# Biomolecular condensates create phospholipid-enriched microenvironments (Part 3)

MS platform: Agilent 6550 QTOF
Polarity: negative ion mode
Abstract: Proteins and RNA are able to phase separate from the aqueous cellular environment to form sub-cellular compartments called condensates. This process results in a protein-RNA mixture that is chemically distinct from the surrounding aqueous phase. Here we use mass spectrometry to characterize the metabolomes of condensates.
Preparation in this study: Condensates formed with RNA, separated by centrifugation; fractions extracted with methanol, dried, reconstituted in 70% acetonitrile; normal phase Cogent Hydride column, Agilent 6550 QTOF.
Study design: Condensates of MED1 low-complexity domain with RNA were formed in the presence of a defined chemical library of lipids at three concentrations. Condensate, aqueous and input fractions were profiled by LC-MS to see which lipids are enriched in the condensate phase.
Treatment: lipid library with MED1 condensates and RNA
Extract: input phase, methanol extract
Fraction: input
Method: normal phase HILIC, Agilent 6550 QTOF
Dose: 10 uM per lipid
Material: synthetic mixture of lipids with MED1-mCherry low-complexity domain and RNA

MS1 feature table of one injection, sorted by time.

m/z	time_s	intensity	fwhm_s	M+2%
89.024	173	3.2e4	29	-
282.039	174	3.8e4	42	-
190.966	174	3.7e4	14	-
132.954	175	3.1e4	12	-
235.002	175	3.1e4	31	-
175.061	176	2.2e4	10	-
213.010	177	3.8e4	22	-
137.036	179	3.6e4	13	-
44.998	179	2.5e4	10	-
72.993	180	3.4e4	64	-
252.015	181	3.0e4	35	-
346.999	183	4.3e4	14	-
249.977	183	3.5e4	131	-
342.009	183	3.1e4	53	-
253.000	183	2.4e4	13	-
100.004	185	2.6e4	24	-
170.083	192	2.7e4	18	-
201.053	193	3.6e4	10	-
393.011	194	3.6e4	66	-
333.037	195	3.4e4	52	-
168.987	199	2.9e4	13	-
389.014	201	3.2e4	60	-
215.059	205	3.5e4	7	-
335.042	207	4.0e4	47	-
162.983	218	4.4e4	388	-
445.074	234	3.2e4	25	-
395.053	236	2.6e4	6	-
197.021	238	2.8e4	6	-
146.041	241	3.2e4	67	-
143.082	241	2.7e4	16	-
118.993	243	3.1e4	91	-
256.237	249	2.7e4	7	-
187.072	250	3.9e4	126	-
791.120	250	2.7e4	20	-
269.249	251	2.7e4	27	-
72.993	258	2.8e4	25	-
158.106	262	3.1e4	73	-
293.175	264	3.4e4	27	-
72.993	268	2.7e4	17	-
269.248	279	2.6e4	11	-
393.011	282	2.9e4	38	-
194.990	284	2.7e4	36	-
118.993	290	2.8e4	34	-
194.990	303	3.0e4	40	-
188.982	308	3.9e4	390	-
393.012	311	2.5e4	11	-
118.993	314	2.9e4	8	-
256.236	320	3.0e4	120	-
445.075	332	4.0e4	18	-
182.997	333	2.8e4	8	-
290.099	336	3.7e4	171	-
170.991	337	3.0e4	49	-
405.026	343	2.9e4	32	-
241.217	344	2.7e4	44	-
170.083	368	4.1e4	162	-
336.049	379	2.7e4	7	-
649.118	429	3.1e4	12	-
117.030	430	3.7e4	13	-
73.040	430	2.6e4	4	-
171.139	448	2.5e4	15	-
289.273	450	4.3e4	19	-
127.077	450	4.2e4	10	-
215.067	455	2.4e4	16	-
551.065	457	3.8e4	8	-
289.407	457	2.6e4	11	-
146.010	459	3.3e4	8	-
143.073	461	2.5e4	8	-
161.045	462	3.7e4	7	-
473.033	462	3.2e4	65	-
174.938	463	2.4e4	23	-
370.059	465	2.7e4	37	-
352.050	467	3.3e4	51	-
289.270	468	3.6e4	14	-
149.009	468	3.1e4	8	-
188.019	472	3.2e4	11	-
627.137	474	3.3e4	58	-
216.986	475	3.5e4	10	-
96.960	475	2.6e4	31	-
147.030	476	2.6e4	6	-
161.045	479	4.1e4	11	-
314.067	479	2.5e4	49	-
130.998	480	4.2e4	13	-
205.035	480	2.3e4	7	-
163.025	483	3.0e4	33	-
118.994	483	2.5e4	87	-
156.030	483	2.5e4	15	-
72.993	483	2.0e4	76	-
130.051	484	3.3e4	11	-
177.041	484	2.8e4	21	-
187.097	488	2.8e4	23	-
220.989	488	2.0e4	70	-
941.209	488	1.6e4	14	-
173.046	490	3.6e4	9	-
44.997	490	2.7e4	77	-
182.996	490	1.7e4	7	-
649.111	491	1.7e4	15	-
205.034	491	1.5e4	7	-
89.024	493	2.8e4	11	-
71.014	493	2.5e4	11	-
328.986	493	2.3e4	10	-
